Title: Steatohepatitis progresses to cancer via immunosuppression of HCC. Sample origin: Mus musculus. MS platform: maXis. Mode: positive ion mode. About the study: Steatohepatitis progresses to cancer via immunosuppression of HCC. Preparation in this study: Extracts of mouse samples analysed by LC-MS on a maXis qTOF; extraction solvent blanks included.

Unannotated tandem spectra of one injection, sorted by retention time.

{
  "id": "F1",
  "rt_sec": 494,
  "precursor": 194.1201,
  "mzs": [100.9908,108.0538,135.0430,145.0648,151.0873,157.0107,177.0291,179.0876,181.1259,186.9853,192.1304,194.1176],
  "intensities": [0.055,0.063,0.240,0.093,0.030,0.109,0.087,0.068,0.071,0.055,0.112,1.000]
}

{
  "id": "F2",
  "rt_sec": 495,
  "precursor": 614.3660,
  "mzs": [122.0607,129.0938,140.0699,158.0808,243.0371,276.0746,341.3065,367.6671,379.1414,403.1792,454.2066,560.2823,560.3420,561.3436,596.3525,596.4188,611.3480,614.3661],
  "intensities": [0.114,0.102,0.138,0.171,0.156,0.114,0.719,0.108,0.120,0.138,0.105,0.117,0.219,0.201,0.195,0.120,0.120,1.000]
}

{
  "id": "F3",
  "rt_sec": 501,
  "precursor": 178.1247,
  "mzs": [119.0486,131.0023,147.0650,149.0126,160.0790,167.0196,178.1245],
  "intensities": [0.203,0.217,0.128,0.146,0.096,0.100,1.000]
}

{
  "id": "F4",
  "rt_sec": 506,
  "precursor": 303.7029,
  "mzs": [91.0597,130.9997,133.1038,159.1213,175.1506,177.0493,184.0752,207.1295,238.1514,260.1725,263.1916,272.1827,281.1862,291.1646,292.1951,292.6962,294.1809,301.2026],
  "intensities": [0.096,0.071,0.115,0.073,0.079,0.065,0.065,0.079,0.090,0.071,0.115,0.152,0.119,0.073,1.000,0.233,0.083,0.152]
}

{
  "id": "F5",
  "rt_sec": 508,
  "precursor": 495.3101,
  "mzs": [85.0982,90.9794,98.9848,109.1039,124.1219,130.9931,155.0123,173.0228,229.0480,247.0598,303.2441,327.2997,341.3170,477.2611,492.2085,493.3278,493.3862,495.3139],
  "intensities": [0.106,0.133,0.455,0.179,0.100,0.100,0.997,0.618,1.000,0.136,0.123,0.159,0.113,0.103,0.120,0.103,0.143,0.638]
}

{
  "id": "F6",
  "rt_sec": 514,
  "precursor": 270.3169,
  "mzs": [85.1010,167.0208,172.9570,208.0506,212.1546,223.0447,225.0391,228.2087,230.1616,246.9899,251.1424,251.2002,257.1551,270.3195],
  "intensities": [0.053,0.020,0.035,0.029,0.051,0.044,0.037,0.051,0.031,0.042,0.050,0.039,0.053,1.000]
}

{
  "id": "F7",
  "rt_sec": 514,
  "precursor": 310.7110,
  "mzs": [111.0789,236.1986,240.1653,249.1685,258.1759,279.7013,287.7006,288.1978,292.2663,293.2715,297.0968,297.2007,299.2031,299.7062,306.1838,308.2076,308.7099,309.1334],
  "intensities": [0.143,0.238,0.393,0.353,0.222,0.182,0.322,0.167,0.754,0.143,0.155,0.187,1.000,0.758,0.155,0.460,0.167,0.381]
}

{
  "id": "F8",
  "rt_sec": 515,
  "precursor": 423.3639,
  "mzs": [96.0863,133.1033,142.0785,161.1338,189.1637,196.1107,198.1375,201.1641,203.1766,217.1986,221.1931,256.2435,319.1115,357.2266,382.1744,409.3144,421.3329,423.3685],
  "intensities": [0.114,0.122,0.160,0.285,0.145,0.118,0.110,0.129,0.163,0.312,0.217,0.110,0.145,0.171,0.133,0.148,0.145,1.000]
}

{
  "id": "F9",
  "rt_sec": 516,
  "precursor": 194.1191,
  "mzs": [93.0190,98.9822,123.0656,134.0636,135.0463,137.0621,148.9743,149.0080,153.0818,155.9762,167.0212,183.1265,194.1203],
  "intensities": [0.139,0.105,0.135,0.089,0.333,0.143,0.084,0.219,0.097,0.089,0.118,0.148,1.000]
}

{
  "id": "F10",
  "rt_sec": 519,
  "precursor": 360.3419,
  "mzs": [137.0623,137.1119,152.1030,184.2003,203.1838,213.8085,225.1925,261.0381,266.1202,266.2607,283.9038,324.3660,325.3681,340.3001,357.2437,358.3088,358.3684,360.3387],
  "intensities": [0.040,0.062,0.045,0.038,0.051,0.040,0.053,0.056,0.061,0.048,0.040,0.050,0.050,0.050,0.101,0.045,0.080,1.000]
}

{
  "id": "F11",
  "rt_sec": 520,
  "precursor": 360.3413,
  "mzs": [121.1020,147.1160,155.0980,181.0269,184.2068,186.2207,195.1258,197.9861,225.0443,250.8030,273.1101,296.2987,305.1796,324.3634,337.0126,339.6613,358.3688,360.3429],
  "intensities": [0.037,0.030,0.037,0.030,0.045,0.039,0.042,0.044,0.036,0.032,0.028,0.041,0.030,0.060,0.036,0.030,0.055,1.000]
}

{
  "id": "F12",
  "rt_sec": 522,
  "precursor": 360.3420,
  "mzs": [89.0297,97.1024,137.0504,149.0267,155.0211,184.2037,206.0767,229.0016,269.1325,273.1566,285.2824,295.2894,300.9990,304.1978,317.1810,324.3700,339.2230,360.3414],
  "intensities": [0.077,0.041,0.035,0.041,0.050,0.101,0.053,0.038,0.040,0.040,0.050,0.040,0.047,0.037,0.037,0.056,0.041,1.000]
}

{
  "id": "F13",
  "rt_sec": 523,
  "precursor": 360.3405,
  "mzs": [89.0592,137.0605,184.2066,211.0293,269.0222,273.0638,295.1047,305.2916,306.9223,307.1472,325.3726,328.6799,329.1973,337.2101,340.2314,340.3003,358.3656,360.3401],
  "intensities": [0.045,0.058,0.165,0.039,0.039,0.041,0.049,0.041,0.072,0.056,0.066,0.052,0.068,0.041,0.060,0.120,0.050,1.000]
}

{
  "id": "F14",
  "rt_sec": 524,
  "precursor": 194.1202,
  "mzs": [131.0024,132.8911,133.0598,135.0465,136.0477,149.0188,194.1237],
  "intensities": [0.094,0.065,0.156,0.461,0.065,0.162,1.000]
}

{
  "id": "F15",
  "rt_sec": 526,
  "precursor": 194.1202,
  "mzs": [124.0269,131.0879,134.0731,135.0434,139.1110,140.9922,149.0156,152.1233,153.9527,169.9650,176.0757,181.9785,190.9911,194.1201],
  "intensities": [0.176,0.075,0.068,0.380,0.061,0.090,0.097,0.090,0.057,0.082,0.068,0.147,0.054,1.000]
}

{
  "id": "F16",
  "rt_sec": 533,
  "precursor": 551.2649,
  "mzs": [131.0900,156.0740,234.1674,239.0961,246.0646,344.9984,346.1354,373.7031,390.6621,409.1458,420.1941,436.2247,507.2285,507.9021,523.2654,548.2906,549.2471,551.2648],
  "intensities": [0.049,0.044,0.054,0.046,0.046,0.044,0.047,0.044,0.050,0.044,0.046,0.067,0.076,0.050,0.062,0.056,0.044,1.000]
}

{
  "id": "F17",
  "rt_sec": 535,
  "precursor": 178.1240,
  "mzs": [91.0529,118.9964,119.0485,149.0110,149.0592,167.0242,178.1257],
  "intensities": [0.065,0.081,0.071,0.130,0.071,0.133,1.000]
}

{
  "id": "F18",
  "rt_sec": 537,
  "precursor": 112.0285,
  "mzs": [88.0114,88.0256,89.0057,93.0210,97.0074,97.0627,99.0200,99.9965,100.0123,103.0246,106.0140,109.0113,110.0143,112.0278],
  "intensities": [0.319,0.233,0.207,1.000,0.216,0.302,0.638,0.267,0.483,0.241,0.526,0.216,0.233,0.483]
}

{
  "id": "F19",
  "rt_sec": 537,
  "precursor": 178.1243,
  "mzs": [109.0631,119.0500,123.0812,131.0029,139.9882,151.0723,178.1251],
  "intensities": [0.077,0.072,0.101,0.056,0.085,0.064,1.000]
}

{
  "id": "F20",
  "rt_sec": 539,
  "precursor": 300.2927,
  "mzs": [96.0900,108.0278,137.0934,149.0136,183.1438,191.0224,219.1710,221.1868,228.1371,239.2398,250.1371,255.2520,258.2782,283.2647,288.6862,289.1392,291.1915,300.2938],
  "intensities": [0.070,0.125,0.078,0.145,0.109,0.105,0.121,0.090,0.105,0.109,0.090,0.168,0.203,0.105,0.102,0.086,0.320,1.000]
}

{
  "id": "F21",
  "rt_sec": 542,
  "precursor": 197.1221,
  "mzs": [95.0842,98.9790,109.1008,123.1196,124.1245,131.0015,149.0135,149.1359,151.0413,158.0425,163.1585,167.0271,172.0287,175.1445,185.0324],
  "intensities": [0.125,0.088,0.079,0.084,0.100,0.280,1.000,0.071,0.054,0.109,0.075,0.364,0.138,0.088,0.209]
}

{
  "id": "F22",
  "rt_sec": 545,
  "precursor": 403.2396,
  "mzs": [173.0845,174.0942,187.1015,188.1079,199.1017,202.1183,216.1375,228.1395,241.1508,313.2759,331.1458,345.1658,360.1812,373.1949,374.1902,387.3105,388.2164,403.2402],
  "intensities": [0.029,0.114,0.026,0.214,0.045,0.036,0.026,0.144,0.024,0.029,0.030,0.024,0.033,0.134,0.042,0.052,0.048,1.000]
}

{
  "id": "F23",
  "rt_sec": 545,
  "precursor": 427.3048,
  "mzs": [90.9759,126.0338,131.0009,136.0396,149.1315,206.1303,248.1469,271.1666,285.2508,289.1635,337.2058,360.1600,374.7428,381.1033,393.2305,413.3814,425.2633,427.3024],
  "intensities": [0.104,0.119,0.196,0.122,0.107,0.126,0.174,0.122,0.152,0.122,0.459,0.119,0.119,0.111,0.107,0.133,0.233,1.000]
}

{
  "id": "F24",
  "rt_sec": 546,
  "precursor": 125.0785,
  "mzs": [78.0319,84.9596,113.0269],
  "intensities": [0.727,1.000,0.582]
}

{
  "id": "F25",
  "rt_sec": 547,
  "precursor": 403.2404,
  "mzs": [174.0940,188.1076,201.1123,202.1249,203.1232,216.1500,228.1400,229.1446,303.1159,319.1472,323.2580,359.1756,373.1975,374.2660,387.2140,388.2178,401.3530,403.2398],
  "intensities": [0.115,0.197,0.037,0.104,0.062,0.047,0.076,0.061,0.040,0.068,0.040,0.040,0.077,0.052,0.044,0.050,0.041,1.000]
}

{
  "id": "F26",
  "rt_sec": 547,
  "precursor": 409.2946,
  "mzs": [104.1100,125.0079,127.0147,137.0974,149.1275,150.9750,227.1056,271.1490,279.0824,296.1096,305.2346,339.2190,339.2620,357.2073,361.7500,371.2709,407.3696,409.2921],
  "intensities": [0.043,0.052,0.043,0.035,0.035,0.036,0.056,0.048,0.036,0.053,0.044,0.129,0.044,0.044,0.039,0.043,0.049,1.000]
}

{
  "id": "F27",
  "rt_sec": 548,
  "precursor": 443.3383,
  "mzs": [85.0643,135.0810,148.0340,149.0121,155.0130,187.0945,193.0116,217.1223,342.2006,350.2166,352.1916,377.2650,392.2184,398.7576,441.2091,441.2986,441.3509,443.3358],
  "intensities": [0.029,0.029,0.036,0.045,0.046,0.028,0.031,0.031,0.038,0.033,0.028,0.060,0.040,0.033,0.034,0.453,0.052,1.000]
}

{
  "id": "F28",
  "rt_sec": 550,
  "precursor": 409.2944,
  "mzs": [89.0372,98.9830,121.0667,133.0847,137.0990,182.0201,189.1611,201.1089,255.0770,262.1935,275.2205,299.1061,319.2127,336.1711,341.1944,363.3324,395.7940,409.2923],
  "intensities": [0.153,0.091,0.091,0.095,0.095,0.124,0.120,0.109,0.117,0.117,0.157,0.109,0.102,0.102,0.095,0.091,0.135,1.000]
}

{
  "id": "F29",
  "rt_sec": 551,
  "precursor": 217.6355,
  "mzs": [81.0716,109.1005,123.1168,131.0028,135.1170,139.0974,149.0141,152.0801,161.0604,167.0226,171.1452,177.1133,183.1112,190.0362,194.9895,197.1229,197.1848,206.1275],
  "intensities": [0.111,0.081,0.091,0.468,0.061,0.052,0.268,0.074,0.046,0.301,0.074,0.050,0.052,0.054,0.052,1.000,0.052,0.956]
}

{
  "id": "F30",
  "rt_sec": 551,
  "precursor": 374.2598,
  "mzs": [121.0566,121.1053,131.0034,141.1312,149.0130,167.0245,197.1270,206.1208,243.1422,245.2277,263.2472,264.2446,265.2469,319.1942,337.2050,350.1437,356.2263,374.2583],
  "intensities": [0.044,0.061,0.225,0.054,0.074,0.110,0.060,0.050,0.069,0.057,0.065,0.052,0.069,0.083,0.173,0.069,0.049,1.000]
}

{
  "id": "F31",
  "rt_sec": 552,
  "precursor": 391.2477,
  "mzs": [121.0720,123.0444,124.0482,133.0976,137.1355,196.1274,216.9876,247.1081,317.1451,358.1653,359.1764,360.2782,366.1562,371.3480,375.1395,375.2356,389.3018,391.2485],
  "intensities": [0.090,0.229,0.066,0.100,0.071,0.053,0.090,0.077,0.055,0.090,0.063,0.077,0.066,0.058,0.063,0.061,0.145,1.000]
}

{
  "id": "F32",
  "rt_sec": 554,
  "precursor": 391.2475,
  "mzs": [90.0617,97.1045,123.0424,163.0630,191.0441,210.0897,227.1035,233.1209,242.8453,248.1294,264.8457,289.2182,303.2331,347.7514,355.2853,361.2712,364.2202,391.2504],
  "intensities": [0.069,0.067,0.112,0.048,0.060,0.047,0.058,0.047,0.045,0.048,0.065,0.047,0.052,0.061,0.058,0.050,0.069,1.000]
}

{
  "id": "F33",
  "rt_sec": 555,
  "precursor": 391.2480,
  "mzs": [123.0394,124.0470,125.1339,137.0626,144.9605,163.0729,178.0962,216.1392,248.1413,267.1617,281.1750,323.2025,333.2742,345.1335,358.1160,368.2885,389.3090,391.2468],
  "intensities": [0.091,0.067,0.096,0.086,0.070,0.074,0.077,0.065,0.079,0.065,0.082,0.062,0.079,0.074,0.077,0.065,0.110,1.000]
}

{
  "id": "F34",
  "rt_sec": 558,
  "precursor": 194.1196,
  "mzs": [89.0602,120.0801,135.0445,140.0682,140.1104,175.0922,175.1519,194.1208],
  "intensities": [0.111,0.156,0.133,0.147,0.124,0.107,0.080,1.000]
}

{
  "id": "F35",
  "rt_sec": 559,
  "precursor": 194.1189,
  "mzs": [107.0513,131.0037,135.0406,151.0966,153.0787,162.0755,170.9646,177.1544,194.1207],
  "intensities": [0.113,0.070,0.080,0.110,0.066,0.080,0.116,0.090,1.000]
}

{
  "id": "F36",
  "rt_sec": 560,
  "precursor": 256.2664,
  "mzs": [95.0877,112.9931,131.0067,135.0038,162.0458,165.1281,175.1169,191.1759,219.0067,238.2189,256.2680],
  "intensities": [0.054,0.062,0.101,0.077,0.080,0.071,0.077,0.077,0.071,0.051,1.000]
}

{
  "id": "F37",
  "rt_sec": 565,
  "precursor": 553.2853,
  "mzs": [121.0950,181.9864,184.0750,184.1789,240.1797,309.1513,423.2303,423.2489,436.2634,437.2294,450.2346,451.2459,478.2284,535.2744,536.9958,550.2560,551.2654,553.2815],
  "intensities": [0.038,0.039,0.083,0.060,0.043,0.040,0.051,0.047,0.040,0.057,0.055,0.039,0.065,0.091,0.064,0.111,0.187,1.000]
}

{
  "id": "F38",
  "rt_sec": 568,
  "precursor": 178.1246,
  "mzs": [91.0568,115.0740,118.0857,119.0448,136.0892,151.0992,178.1247],
  "intensities": [0.116,0.079,0.050,0.091,0.145,0.104,1.000]
}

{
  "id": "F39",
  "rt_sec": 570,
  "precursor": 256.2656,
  "mzs": [85.1036,107.0892,113.1375,131.0058,137.1324,167.1426,186.1064,189.9998,190.0375,191.9980,195.1411,201.1118,203.0011,208.0141,216.0535,225.1368,252.1208,256.2664],
  "intensities": [0.067,0.088,0.076,0.055,0.050,0.081,0.112,0.126,0.064,0.103,0.055,0.060,0.060,0.048,0.072,0.067,0.079,1.000]
}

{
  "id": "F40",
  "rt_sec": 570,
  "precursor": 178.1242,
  "mzs": [91.0505,119.0486,120.0517,131.0003,135.9281,137.0120,155.9735,178.1246],
  "intensities": [0.064,0.196,0.092,0.136,0.152,0.108,0.100,1.000]
}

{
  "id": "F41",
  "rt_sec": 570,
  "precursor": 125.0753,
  "mzs": [124.0112,124.0400,124.0884,125.0186,125.0436,125.0745,125.0871],
  "intensities": [0.042,1.000,0.411,0.051,0.196,0.197,0.166]
}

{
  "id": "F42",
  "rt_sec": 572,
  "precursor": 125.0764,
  "mzs": [80.0505,84.9599,96.0471],
  "intensities": [1.000,0.733,0.700]
}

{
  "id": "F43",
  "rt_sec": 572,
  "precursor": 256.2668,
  "mzs": [85.1008,109.1076,121.0672,121.0998,123.0560,135.0032,151.9679,161.9792,167.0269,190.0092,191.0159,191.9907,202.9963,209.1367,219.2162,226.0642,235.9729,256.2671],
  "intensities": [0.062,0.124,0.074,0.093,0.097,0.101,0.062,0.078,0.140,0.209,0.147,0.081,0.081,0.132,0.101,0.101,0.085,1.000]
}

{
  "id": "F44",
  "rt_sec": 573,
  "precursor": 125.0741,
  "mzs": [84.0418,84.9598,107.0852,122.0274],
  "intensities": [0.778,0.704,1.000,0.704]
}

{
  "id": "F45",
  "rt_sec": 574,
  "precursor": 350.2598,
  "mzs": [95.0870,112.0283,121.0329,167.0229,185.0348,214.2551,232.1519,239.2360,240.1539,242.0573,295.1968,304.2628,313.2077,314.2085,322.0292,331.2191,332.2242,337.2075],
  "intensities": [0.266,0.309,0.617,0.351,0.287,0.309,0.330,0.309,0.341,0.277,0.394,0.277,0.543,0.287,0.383,1.000,0.426,0.394]
}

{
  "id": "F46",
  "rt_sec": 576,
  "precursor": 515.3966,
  "mzs": [112.0287,131.0033,142.0261,223.0506,231.1467,295.1936,313.2141,331.2174,349.2339,350.2603,350.7614,351.2630,352.2551,359.2640,387.2376,405.2567,513.3919,515.3982],
  "intensities": [0.069,0.039,0.037,0.035,0.192,0.047,0.073,0.148,0.053,1.000,0.445,0.095,0.036,0.060,0.051,0.052,0.034,0.156]
}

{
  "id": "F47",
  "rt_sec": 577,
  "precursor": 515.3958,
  "mzs": [112.0289,142.0272,223.0506,231.1461,240.1491,295.1973,313.2064,313.2767,331.2138,348.2638,348.7647,350.2608,350.7609,351.2622,370.7775,387.2408,513.4044,515.4012],
  "intensities": [0.041,0.041,0.052,0.137,0.028,0.038,0.097,0.034,0.135,0.105,0.068,1.000,0.259,0.099,0.029,0.037,0.032,0.220]
}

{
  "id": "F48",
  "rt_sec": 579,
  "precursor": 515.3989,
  "mzs": [142.0268,149.0142,223.0517,231.1476,240.1461,295.1999,313.2072,331.2206,348.2663,348.7694,350.2595,350.7615,369.2263,387.2403,388.2418,419.2417,512.3712,513.8932],
  "intensities": [0.079,0.062,0.131,0.190,0.083,0.099,0.117,0.293,0.120,0.088,1.000,0.286,0.055,0.081,0.065,0.056,0.080,0.067]
}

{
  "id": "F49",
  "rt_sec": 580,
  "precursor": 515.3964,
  "mzs": [149.0150,195.1535,223.0546,313.2065,329.2341,331.2185,340.2961,348.2597,348.7769,350.2008,350.2607,350.7631,351.2649,359.2613,379.2505,387.2476,513.4517,515.3986],
  "intensities": [0.087,0.043,0.161,0.066,0.052,0.117,0.055,0.125,0.097,0.048,1.000,0.366,0.113,0.098,0.046,0.063,0.045,0.229]
}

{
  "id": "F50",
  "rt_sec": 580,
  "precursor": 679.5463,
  "mzs": [231.1463,282.0961,349.2744,350.2621,350.7674,351.2646,353.1833,353.2678,354.2751,513.3994,514.4006,515.3984,515.9030,516.4009,677.4828],
  "intensities": [0.021,0.020,0.219,0.259,0.053,0.024,0.026,1.000,0.091,0.037,0.022,0.117,0.095,0.022,0.071]
}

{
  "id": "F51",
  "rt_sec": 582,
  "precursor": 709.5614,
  "mzs": [127.8807,231.1423,350.2664,353.2689,354.2757,362.0411,376.2766,376.7682,377.0868,377.2723,379.1844,379.2801,380.2872,528.4108,528.4489,528.9058,541.9116,706.5030],
  "intensities": [0.027,0.039,0.031,1.000,0.045,0.026,0.032,0.024,0.029,0.035,0.036,0.667,0.137,0.027,0.033,0.033,0.069,0.024]
}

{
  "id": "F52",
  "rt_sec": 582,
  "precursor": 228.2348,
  "mzs": [84.0765,87.0790,97.0997,115.9638,125.0997,146.9768,149.0164,163.0850,164.9886,166.9840,183.1111,189.1102,196.2082,213.1394,214.1371,228.2356],
  "intensities": [0.081,0.042,0.046,0.046,0.083,0.039,0.048,0.046,0.054,0.039,0.054,0.042,0.044,0.062,0.048,1.000]
}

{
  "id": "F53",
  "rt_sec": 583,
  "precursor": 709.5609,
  "mzs": [245.2899,313.2121,337.2151,349.2747,350.2695,353.2687,354.2717,363.2694,363.7695,364.2736,376.2745,377.2749,378.2965,379.2842,380.2863,381.2906,528.4097,541.9211],
  "intensities": [0.024,0.031,0.030,0.032,0.036,1.000,0.216,0.095,0.027,0.027,0.061,0.037,0.033,0.698,0.184,0.041,0.041,0.025]
}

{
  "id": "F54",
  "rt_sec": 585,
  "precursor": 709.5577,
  "mzs": [299.1675,349.2709,350.2760,353.2691,354.2716,376.2606,377.2692,379.2053,379.2829,380.2876,381.2895,528.4066,535.4069,541.9184,641.4201,693.2889,706.4728,706.5519],
  "intensities": [0.026,0.054,0.036,1.000,0.287,0.030,0.051,0.028,0.877,0.202,0.037,0.072,0.028,0.042,0.028,0.028,0.035,0.030]
}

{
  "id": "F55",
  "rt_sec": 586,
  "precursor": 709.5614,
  "mzs": [184.0738,277.1426,285.2434,313.2702,337.2050,350.2758,353.2704,354.2719,363.2703,363.7675,375.8260,376.3271,377.2761,379.2841,380.2905,381.2888,412.2599,541.4165],
  "intensities": [0.050,0.032,0.030,0.038,0.030,0.042,1.000,0.165,0.033,0.043,0.031,0.039,0.028,0.783,0.145,0.048,0.036,0.031]
}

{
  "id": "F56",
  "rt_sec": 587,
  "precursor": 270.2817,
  "mzs": [98.0862,115.9654,118.9842,131.0043,135.0041,166.9685,166.9844,168.1814,190.0387,195.0135,207.1167,228.2317,229.2419,240.9976,265.2556,270.2834],
  "intensities": [0.060,0.036,0.043,0.055,0.030,0.043,0.122,0.040,0.049,0.036,0.070,0.311,0.081,0.043,0.109,1.000]
}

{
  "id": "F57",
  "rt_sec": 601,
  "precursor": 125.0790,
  "mzs": [84.9558,125.0751],
  "intensities": [0.963,1.000]
}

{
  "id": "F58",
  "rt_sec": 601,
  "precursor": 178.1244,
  "mzs": [91.0551,92.0584,105.0692,119.0529,120.0478,131.0029,138.0277,153.9352,178.1259],
  "intensities": [0.077,0.089,0.056,0.148,0.038,0.186,0.080,0.121,1.000]
}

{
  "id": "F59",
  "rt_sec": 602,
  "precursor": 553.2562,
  "mzs": [131.0763,139.1227,159.0996,178.0882,196.8684,198.1478,203.0995,373.3172,394.3289,412.7750,463.3698,467.7867,497.3534,532.8331,545.3578,550.3044,551.3552,553.2576],
  "intensities": [0.018,0.013,0.022,0.013,0.012,0.013,0.020,0.021,0.016,0.013,0.013,0.019,0.016,0.016,0.014,0.014,0.019,1.000]
}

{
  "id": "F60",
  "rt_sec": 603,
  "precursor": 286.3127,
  "mzs": [137.1312,218.9245,220.9376,234.1400,236.1597,243.0181,253.1416,262.8562],
  "intensities": [0.930,0.552,0.758,0.966,0.896,0.690,1.000,0.586]
}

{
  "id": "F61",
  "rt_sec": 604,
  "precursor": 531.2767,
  "mzs": [117.0734,119.0674,119.0870,126.0222,132.1061,133.0686,135.0836,157.0454,243.1034,258.1472,263.1310,337.1204,397.2020,410.2615,458.2487,502.4180,529.2465,531.2785],
  "intensities": [0.130,0.195,1.000,0.186,0.151,0.242,0.294,0.160,0.199,0.130,0.372,0.139,0.160,0.139,0.134,0.143,0.212,0.887]
}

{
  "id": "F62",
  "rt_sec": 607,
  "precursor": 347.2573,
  "mzs": [121.0274,137.0609,153.0487,159.0068,175.1211,205.1686,210.0628,219.1541,220.9999,223.7569,253.2666,254.2635,311.0307,327.2820,329.1832,347.2605],
  "intensities": [0.049,0.049,0.057,0.068,0.046,0.103,0.049,0.054,0.049,0.065,0.078,0.059,0.097,0.030,0.068,1.000]
}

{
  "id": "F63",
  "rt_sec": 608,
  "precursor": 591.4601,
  "mzs": [119.0823,232.2314,293.2041,321.2528,389.3474,419.2208,459.2133,460.2191,461.2310,489.2579,498.4569,531.2628,532.2820,533.2487,555.4567,589.3050,589.3616,591.4597],
  "intensities": [0.038,0.033,0.093,0.038,0.043,0.063,0.038,0.064,0.049,0.047,0.039,0.039,0.055,0.072,0.036,0.050,0.042,1.000]
}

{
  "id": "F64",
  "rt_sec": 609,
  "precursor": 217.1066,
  "mzs": [134.0753,139.9754,149.0128,150.0196,153.9270,193.0152,194.0092,217.1089],
  "intensities": [0.076,0.160,0.113,0.118,0.088,0.105,0.105,1.000]
}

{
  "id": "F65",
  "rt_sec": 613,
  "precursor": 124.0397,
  "mzs": [78.0340,124.0409],
  "intensities": [0.072,1.000]
}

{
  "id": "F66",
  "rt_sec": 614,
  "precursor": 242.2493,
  "mzs": [93.0197,153.0907,199.1292,213.9978,242.2514],
  "intensities": [0.097,0.090,0.049,0.066,1.000]
}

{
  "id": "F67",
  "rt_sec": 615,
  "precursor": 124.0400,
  "mzs": [82.0161,102.9461,121.0023,124.0414],
  "intensities": [0.054,0.052,0.062,1.000]
}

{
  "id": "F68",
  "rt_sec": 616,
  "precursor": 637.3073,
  "mzs": [147.1190,163.0164,227.0477,239.0491,260.9967,337.0266,338.0309,393.0895,394.0928,469.1258,525.1819,526.1868,581.2444,582.2475,583.2487,637.3068],
  "intensities": [0.034,0.014,0.009,0.018,0.010,0.147,0.018,0.121,0.020,0.020,0.097,0.031,0.376,0.119,0.020,1.000]
}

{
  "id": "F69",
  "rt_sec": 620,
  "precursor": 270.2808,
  "mzs": [99.1144,127.0356,127.1454,265.2484,270.2815],
  "intensities": [0.112,0.149,0.041,0.063,1.000]
}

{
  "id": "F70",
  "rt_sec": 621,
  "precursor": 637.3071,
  "mzs": [147.1189,321.2423,337.0251,337.2379,338.0302,393.0908,525.1805,581.2471,582.2440,583.2532,635.4875,637.3074],
  "intensities": [0.046,0.026,0.155,0.094,0.024,0.114,0.097,0.278,0.124,0.024,1.000,0.553]
}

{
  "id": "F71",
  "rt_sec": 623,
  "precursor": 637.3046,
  "mzs": [147.1192,175.0188,321.2446,337.0251,337.2380,338.0322,338.2365,393.0891,525.1812,581.2435,582.2530,583.2543,635.4871,637.3050],
  "intensities": [0.024,0.029,0.034,0.121,0.113,0.025,0.033,0.098,0.104,0.366,0.074,0.026,1.000,0.778]
}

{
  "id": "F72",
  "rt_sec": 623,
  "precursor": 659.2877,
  "mzs": [83.0473,84.0883,84.9206,111.0700,120.0849,129.0899,191.1796,201.1690,247.2487,248.2514,265.2535,311.2963,312.2966,329.3103,330.3207,551.3308,656.4210,659.2881],
  "intensities": [0.027,0.025,0.040,0.025,0.025,0.032,0.028,0.026,0.093,0.026,0.087,0.655,0.181,0.025,0.025,0.046,0.028,1.000]
}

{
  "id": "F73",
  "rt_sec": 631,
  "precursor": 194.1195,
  "mzs": [125.0804,135.0445,136.0504,139.9615,152.1110,164.9908,170.9535,191.9998,194.1198],
  "intensities": [0.044,0.176,0.047,0.080,0.047,0.063,0.070,0.054,1.000]
}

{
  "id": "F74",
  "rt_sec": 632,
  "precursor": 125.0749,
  "mzs": [84.9567,116.9798,125.0727],
  "intensities": [0.082,0.174,1.000]
}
